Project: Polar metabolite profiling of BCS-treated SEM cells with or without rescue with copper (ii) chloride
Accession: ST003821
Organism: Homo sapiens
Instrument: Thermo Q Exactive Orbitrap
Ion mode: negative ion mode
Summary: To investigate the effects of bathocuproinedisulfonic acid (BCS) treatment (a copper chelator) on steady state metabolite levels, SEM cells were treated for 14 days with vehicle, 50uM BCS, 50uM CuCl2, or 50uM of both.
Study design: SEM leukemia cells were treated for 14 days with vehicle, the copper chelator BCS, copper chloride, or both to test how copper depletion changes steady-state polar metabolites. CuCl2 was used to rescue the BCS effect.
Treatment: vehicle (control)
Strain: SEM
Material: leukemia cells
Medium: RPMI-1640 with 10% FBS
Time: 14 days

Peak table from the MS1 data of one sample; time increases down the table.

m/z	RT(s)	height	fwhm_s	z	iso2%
319.048	482	1.7e5	4	-	-
310.003	482	1.7e5	9	-	-
431.031	482	1.6e5	9	-	-
343.052	482	1.5e5	6	-	-
231.032	482	1.4e5	6	-	-
353.090	482	1.3e5	7	-	-
361.058	482	1.2e5	14	-	-
189.041	482	1.2e5	6	-	-
351.037	482	1.2e5	6	-	-
389.053	482	1.2e5	10	-	-
288.975	482	1.2e5	4	-	-
580.980	482	1.1e5	21	-	-
394.758	482	1.1e5	19	-	-
602.962	482	1.0e5	19	-	-
423.078	482	9.9e4	12	-	-
315.057	482	9.4e4	6	-	-
165.029	483	1.1e6	7	-	-
297.047	483	5.1e5	16	-	-
279.072	483	3.4e5	9	-	-
558.999	483	2.3e5	10	-	-
237.023	483	1.5e5	4	-	-
369.014	484	6.4e5	9	1	-
374.113	484	2.6e5	19	-	-
446.991	484	2.0e5	10	-	-
293.069	485	1.0e6	7	1	-
163.080	485	5.2e5	6	-	-
365.013	485	2.9e5	9	-	-
449.006	485	2.8e5	6	-	-
535.052	485	2.3e5	7	-	-
331.053	485	2.0e5	6	-	-
103.000	485	2.0e5	6	-	-
355.069	485	1.7e5	9	-	-
94.925	485	1.6e5	10	-	-
233.047	485	1.4e5	7	-	-
372.032	486	2.3e5	4	-	-
165.096	486	1.4e6	4	-	-
167.021	486	6.9e5	7	-	-
394.009	486	2.5e5	12	-	-
317.052	486	2.0e5	3	-	-
294.008	486	1.8e5	6	-	-
418.996	486	1.7e5	7	-	-
408.981	486	1.2e5	6	-	-
609.958	486	1.1e5	10	-	-
537.068	487	2.7e5	9	-	-
201.052	488	1.3e6	19	-	-
371.029	488	9.8e5	7	-	-
211.001	488	8.1e5	7	-	-
197.808	488	7.8e5	30	-	-
349.014	488	7.4e5	8	1	-
195.811	488	6.3e5	22	-	-
305.024	488	3.5e5	9	-	-
222.999	488	3.4e5	11	-	-
292.072	488	2.6e5	7	-	-
451.022	488	2.5e5	4	-	-
365.085	488	2.1e5	9	-	-
367.100	488	2.0e5	6	-	-
369.045	488	1.6e5	9	-	-
263.020	488	1.3e5	4	-	-
292.056	488	1.3e5	3	-	-
342.020	488	1.2e5	9	-	-
247.026	488	1.2e5	7	-	-
373.045	489	7.2e5	6	1	-
376.129	489	2.0e5	7	-	-
353.071	489	1.3e6	8	1	-
166.075	489	5.8e5	10	-	-
164.015	489	5.2e5	12	-	-
353.018	489	3.8e5	6	-	-
199.805	489	3.8e5	15	-	-
367.029	489	3.3e5	10	-	-
160.842	489	3.3e5	7	-	-
391.001	489	2.8e5	7	-	-
355.034	489	2.6e5	7	-	-
325.059	489	2.1e5	4	-	-
459.044	489	2.0e5	7	-	-
539.083	489	1.9e5	7	-	-
224.996	489	1.8e5	3	-	-
311.068	491	1.8e6	12	1	-
343.034	491	1.4e6	7	1	-
341.019	491	8.8e5	7	-	-
134.271	491	5.4e5	10	-	-
135.795	491	5.0e5	12	-	-
421.012	491	2.9e5	6	-	-
458.040	491	2.9e5	4	-	-
396.022	491	2.5e5	9	-	-
295.013	491	2.4e5	7	-	-
339.033	491	2.1e5	7	-	-
465.067	491	2.1e5	4	-	-
433.074	491	2.1e5	7	-	-
425.094	491	1.8e5	7	-	-
325.024	492	3.2e5	4	-	-
431.056	492	1.4e5	7	-	-
165.097	492	1.8e6	12	-	-
181.072	492	5.8e5	18	-	-
163.081	492	4.1e5	10	-	-
101.004	492	3.7e5	9	-	-
74.000	492	1.8e5	6	-	-
309.101	493	2.5e5	10	-	-
321.045	494	4.3e5	14	-	-
440.030	494	2.7e5	19	-	-
567.050	494	2.7e5	6	-	-
72.993	494	2.3e5	6	-	-
416.948	494	2.2e5	4	-	-
395.083	494	1.6e5	9	-	-
507.012	495	1.5e5	4	-	-
382.984	495	1.4e5	9	-	-
135.074	495	9.6e5	9	-	-
165.100	495	7.1e5	9	-	-
192.989	495	5.6e5	7	-	-
338.974	495	1.9e5	4	-	-
307.001	495	1.7e5	9	-	-
528.994	495	1.7e5	3	-	-
405.007	495	1.5e5	4	-	-
342.980	496	2.6e5	7	-	-
643.007	496	1.2e5	6	-	-
246.057	497	6.8e5	12	-	-
185.009	497	6.5e5	15	-	-
135.038	497	5.8e5	6	-	-
99.008	497	5.3e5	9	-	-
309.082	497	5.0e5	7	-	-
282.060	497	3.1e5	7	-	-
278.931	497	2.7e5	8	-	-
343.052	497	2.4e5	3	-	-
137.036	497	2.3e5	6	-	-
249.042	497	2.0e5	7	-	-
318.987	497	1.9e5	9	-	-
393.068	497	1.2e5	10	-	-
325.095	498	4.5e5	6	-	-
233.047	498	2.1e5	6	-	-
240.004	498	1.6e5	6	-	-
229.035	498	1.6e6	8	1	-
217.048	498	1.5e6	10	-	-
331.068	498	1.3e6	9	1	8
263.058	498	1.2e6	7	1	18
238.007	498	9.1e5	6	-	-
257.030	498	8.1e5	9	1	-
356.999	498	8.1e5	7	-	-
247.046	498	7.0e5	13	-	-
210.041	498	6.8e5	10	-	-
189.041	498	5.4e5	12	-	-
276.041	498	4.8e5	10	-	-
212.002	498	4.6e5	13	-	-
155.000	498	4.6e5	9	-	-
161.026	498	4.2e5	9	-	-
295.048	498	4.2e5	3	-	-
162.041	498	4.1e5	7	-	-
355.105	498	3.7e5	4	-	-
347.062	498	3.0e5	6	-	-
325.058	498	3.0e5	9	-	-
248.054	498	3.0e5	10	-	-
229.959	498	2.9e5	6	-	-
223.029	498	2.9e5	8	-	-
341.051	498	2.9e5	4	-	-
248.973	498	2.9e5	18	-	-
346.992	498	2.7e5	7	-	-
262.062	498	2.4e5	11	-	-
387.057	498	2.3e5	6	-	-
152.884	498	2.3e5	6	-	-
383.027	498	2.3e5	6	-	-
193.014	498	2.1e5	9	-	-
301.057	498	2.1e5	9	-	-
273.039	498	2.1e5	6	-	-
369.013	498	2.0e5	9	-	-
409.079	498	2.0e5	4	-	-
375.057	498	2.0e5	7	-	-
437.074	498	2.0e5	15	-	-
244.046	498	1.9e5	7	-	-
407.084	498	1.8e5	6	-	-
197.046	498	1.7e5	7	-	-
382.030	498	1.7e5	4	-	-
343.068	498	1.6e5	6	-	-
274.056	498	1.5e5	4	-	-
315.985	498	1.1e5	4	-	-
247.027	498	1.0e5	6	-	-
235.046	499	1.9e6	10	1	-
291.072	499	6.4e5	11	-	-
286.003	499	2.9e5	7	-	-
319.995	499	2.7e5	8	-	-
389.073	499	2.1e5	24	-	-
359.062	499	2.0e5	8	-	-
394.912	499	1.8e5	30	-	-
394.923	499	1.3e5	28	-	-
92.928	499	1.3e6	10	-	-
217.035	499	1.3e6	21	-	-
229.977	499	1.2e6	9	-	-
94.925	499	1.2e6	9	-	-
268.018	499	7.4e5	6	-	-
277.057	499	6.6e5	6	-	-
216.051	499	6.5e5	9	-	-
105.019	499	6.0e5	24	-	-
207.051	499	5.7e5	10	-	-
289.057	499	5.7e5	8	-	-
351.094	499	5.6e5	7	1	92
329.052	499	5.1e5	8	-	-
219.046	499	4.9e5	9	-	-
305.052	499	4.8e5	7	-	-
241.035	499	4.2e5	9	-	-
187.025	499	3.7e5	9	-	-
185.969	499	3.5e5	10	-	-
198.954	499	3.5e5	6	-	-
123.999	499	3.2e5	25	-	-
88.040	499	3.2e5	9	-	-
234.062	499	3.0e5	8	-	-
334.058	499	2.6e5	6	-	-
220.054	499	2.6e5	7	-	-
291.036	499	2.5e5	7	-	-
413.038	499	2.4e5	6	-	-
70.946	499	2.4e5	6	-	-
271.046	499	2.3e5	8	-	-
243.051	499	2.1e5	11	-	-
529.996	499	1.6e5	6	-	-
233.030	499	1.5e5	6	-	-
393.981	499	1.5e5	4	-	-
283.046	499	1.2e5	6	-	-
299.041	499	1.1e5	11	-	-
441.034	499	9.9e4	6	-	-
561.988	499	9.8e4	10	-	-
232.046	499	9.7e4	4	-	-
358.024	499	9.5e4	10	-	-
383.115	499	9.4e4	6	-	-
315.049	501	3.5e5	6	-	-
395.008	501	1.8e5	13	-	-
329.153	501	1.3e5	7	-	-
286.912	501	1.1e5	6	-	-
333.046	501	1.1e5	7	-	-
266.999	501	1.7e6	6	1	-
259.046	501	1.5e6	10	1	-
119.035	501	1.4e6	10	-	-
173.009	501	1.4e6	12	-	-
215.067	501	1.1e6	6	-	-
71.014	501	1.1e6	12	-	-
208.935	501	8.6e5	6	-	-
72.993	501	7.3e5	7	-	-
201.017	501	7.2e5	9	-	-
261.062	501	6.6e5	6	-	-
179.056	501	6.4e5	7	-	-
83.014	501	6.2e5	7	-	-
294.994	501	6.2e5	5	-	-
249.062	501	5.9e5	6	-	-
88.004	501	5.6e5	15	-	-
205.036	501	5.0e5	7	-	-
216.994	501	5.0e5	10	-	-
251.004	501	4.8e5	6	-	-
130.889	501	4.7e5	7	-	-
73.029	501	4.6e5	10	-	-
263.041	501	4.1e5	14	-	-
201.041	501	4.1e5	19	-	-
72.943	501	4.0e5	10	-	-
273.061	501	4.0e5	12	-	-
160.025	501	3.8e5	6	-	-
285.025	501	3.7e5	9	-	-
316.981	501	3.6e5	7	-	-
266.002	501	3.4e5	7	-	-
171.030	501	3.1e5	13	-	-
131.035	501	3.1e5	22	-	-
275.041	501	3.1e5	9	-	-
532.996	501	3.1e5	13	1	-
144.006	501	3.1e5	9	-	-
403.556	501	2.6e5	11	-	-
303.036	501	2.5e5	9	-	-
213.982	501	2.2e5	15	-	-
422.004	501	2.2e5	8	-	-
349.078	501	2.2e5	22	-	-
377.072	501	2.1e5	9	-	-
141.019	501	2.1e5	9	-	-
471.100	501	2.0e5	9	1	-
236.988	501	1.9e5	4	-	-
293.997	501	1.8e5	6	-	-
291.023	501	1.8e5	5	-	-
414.958	501	1.7e5	7	-	-
373.078	501	1.6e5	6	-	-
295.068	501	1.6e5	6	-	-
243.028	501	1.6e5	6	-	-
295.023	501	1.5e5	3	-	-
253.057	501	1.5e5	20	-	-
407.063	501	1.5e5	10	-	-
411.022	501	1.4e5	6	-	-
232.993	501	1.3e5	4	-	-
345.084	501	1.3e5	13	-	-
333.083	501	1.2e5	6	-	-
303.072	501	1.2e5	17	-	-
255.028	501	1.1e5	4	-	-
357.047	501	1.1e5	12	-	-
223.046	501	1.1e5	4	-	-
427.940	501	1.1e5	7	-	-
358.002	501	1.1e5	9	-	-
251.041	501	1.0e5	6	-	-
247.994	501	1.0e5	4	-	-
513.025	501	9.8e4	7	-	-
285.046	501	9.8e4	5	-	-
407.004	501	9.5e4	3	-	-
253.036	501	9.5e4	4	-	-
408.981	501	9.4e4	6	-	-
249.025	502	6.7e5	9	-	-
262.057	502	3.6e5	5	-	-
344.977	502	3.4e5	7	1	-
330.919	502	2.2e5	9	-	-
317.088	502	1.5e5	16	-	-
214.997	502	1.7e6	10	-	-
99.009	502	1.6e6	6	-	-
193.035	502	1.0e6	10	-	-
357.068	502	8.3e5	9	1	-
111.009	502	5.1e5	19	-	-
808.123	502	3.4e5	10	-	-
390.982	502	3.2e5	6	-	-
159.030	502	2.7e5	15	-	-
319.067	502	2.6e5	18	-	-
199.025	502	2.6e5	17	-	-
394.992	502	2.4e5	14	-	-
372.972	502	2.3e5	6	-	-
419.084	502	1.7e5	6	-	-
431.031	502	1.5e5	7	-	-
142.015	502	1.5e5	6	-	-
323.079	502	1.5e5	4	-	-
273.025	502	1.4e5	17	-	-
392.976	502	1.4e5	6	-	-
252.942	502	1.4e5	7	-	-
361.059	502	1.2e5	6	-	-
281.030	502	1.2e5	6	-	-
331.920	502	1.0e5	6	-	-
364.057	504	1.4e6	6	-	-
586.993	504	1.2e6	7	1	12
305.032	504	1.0e6	8	1	-
323.043	504	5.3e5	15	1	45
379.069	504	1.9e5	12	-	-
451.072	504	1.0e5	10	-	-
319.048	504	9.9e4	10	-	-
333.028	504	7.3e5	6	-	-
351.038	504	6.1e5	9	1	55
390.036	504	5.9e5	6	-	-
162.839	504	3.0e5	12	-	-
199.805	504	3.0e5	7	-	-
146.018	504	2.5e5	9	-	-
304.036	504	2.4e5	11	-	-
332.031	504	2.2e5	6	-	-
321.083	504	2.1e5	17	-	-
122.025	504	2.1e5	21	-	-
196.065	504	2.1e5	7	-	-
322.047	504	1.9e5	9	-	-
291.053	504	1.7e5	10	-	-
134.895	504	1.6e5	6	-	-
419.063	504	1.4e5	7	-	-
163.077	504	1.3e5	15	-	-
312.908	504	1.2e5	11	-	-
443.105	504	1.2e5	12	-	-
435.057	504	1.1e5	6	-	-
261.042	504	1.1e5	12	-	-
277.944	504	1.0e5	10	-	-
378.036	504	9.6e4	6	-	-
379.032	505	2.6e5	9	-	-
350.041	505	1.3e5	8	-	-
115.004	505	1.6e6	9	-	-
371.047	505	4.3e5	7	1	-
343.052	505	3.9e5	14	1	39
220.984	505	2.2e5	6	-	-
377.034	505	1.6e5	6	-	-
315.057	505	1.5e5	13	-	-
136.040	505	1.5e5	17	-	-
404.058	505	1.2e5	5	-	-
136.863	505	1.0e5	14	-	-
132.868	507	4.1e5	43	-	-
593.960	508	4.2e5	12	1	19
429.090	508	1.0e5	11	-	-
165.020	508	5.8e5	21	-	-
134.865	508	2.4e5	17	-	-
416.947	508	1.8e5	14	1	-
255.015	508	1.5e5	15	-	-
205.160	508	1.5e5	15	-	-
423.077	508	1.3e5	14	-	-
169.000	508	1.3e5	12	-	-
664.120	508	1.2e5	9	-	-
141.092	508	1.2e5	14	-	-
154.015	508	1.1e5	14	-	-
309.047	508	1.1e5	9	-	-
296.476	508	1.0e5	6	-	-
159.103	508	9.8e4	9	-	-
165.997	508	9.4e4	11	-	-
154.947	508	9.4e4	8	-	-
139.985	510	7.8e5	17	-	-
157.014	510	3.1e5	15	-	-
215.033	510	2.6e5	15	-	-
168.008	510	2.0e5	15	-	-
155.072	510	1.1e5	11	-	-
96.009	510	1.0e5	11	-	-
168.082	510	9.9e4	12	-	-
177.092	510	9.8e4	11	-	-
155.993	511	2.4e5	22	-	-
169.087	511	1.9e5	15	-	-
108.996	511	1.5e5	18	-	-
290.088	511	1.3e5	9	-	-
122.991	511	1.1e5	9	-	-
195.030	511	1.1e5	9	-	-
401.094	511	9.4e4	11	-	-
313.041	511	9.4e4	9	-	-
166.054	513	9.9e5	19	-	-
172.958	513	2.4e5	11	-	-
351.074	513	2.1e5	9	-	-
171.066	513	2.1e5	19	-	-
159.066	513	1.7e5	15	-	-
187.098	513	1.7e5	18	-	-
173.082	513	1.3e5	12	-	-
